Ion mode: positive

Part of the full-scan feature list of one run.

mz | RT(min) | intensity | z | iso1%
668.659 | 15.80 | 8.1e0 | - | -
672.657 | 15.81 | 1.8e1 | - | -
396.219 | 15.81 | 1.7e1 | - | -
662.634 | 15.82 | 3.2e1 | - | -
607.600 | 15.82 | 2.3e1 | - | -
661.640 | 15.82 | 1.5e1 | - | -
631.610 | 15.82 | 1.2e1 | - | -
163.990 | 15.82 | 1.2e1 | - | -
590.565 | 15.83 | 4.1e1 | - | -
245.881 | 15.83 | 2.9e1 | - | -
646.624 | 15.83 | 2.7e1 | - | -
520.483 | 15.83 | 2.0e1 | - | -
149.929 | 15.83 | 9.9e0 | - | -
468.454 | 15.83 | 9.1e0 | - | -
648.647 | 15.84 | 2.9e1 | - | -
165.991 | 15.84 | 1.9e1 | - | -
609.609 | 15.84 | 1.7e1 | - | -
114.018 | 15.84 | 1.6e1 | - | -
623.605 | 15.84 | 1.4e1 | - | -
100.973 | 15.84 | 6.1e0 | - | -
660.644 | 15.85 | 2.7e1 | - | -
241.884 | 15.85 | 2.7e1 | - | -
591.553 | 15.85 | 1.9e1 | - | -
509.484 | 15.85 | 1.3e1 | - | -
568.579 | 15.86 | 3.6e1 | - | -
562.527 | 15.86 | 3.2e1 | - | -
624.625 | 15.86 | 2.5e1 | - | -
565.554 | 15.86 | 2.1e1 | - | -
528.547 | 15.86 | 1.8e1 | - | -
506.463 | 15.86 | 1.7e1 | - | -
188.970 | 15.86 | 9.1e0 | - | -
113.524 | 15.86 | 5.1e0 | - | -
550.536 | 15.87 | 4.0e1 | - | -
540.542 | 15.87 | 3.5e1 | 1 | 45
526.524 | 15.87 | 2.9e1 | - | -
638.658 | 15.87 | 2.6e1 | - | -
140.962 | 15.87 | 2.0e1 | - | -
563.528 | 15.87 | 2.0e1 | - | -
339.344 | 15.88 | 2.1e1 | - | -
302.893 | 15.88 | 8.1e0 | - | -
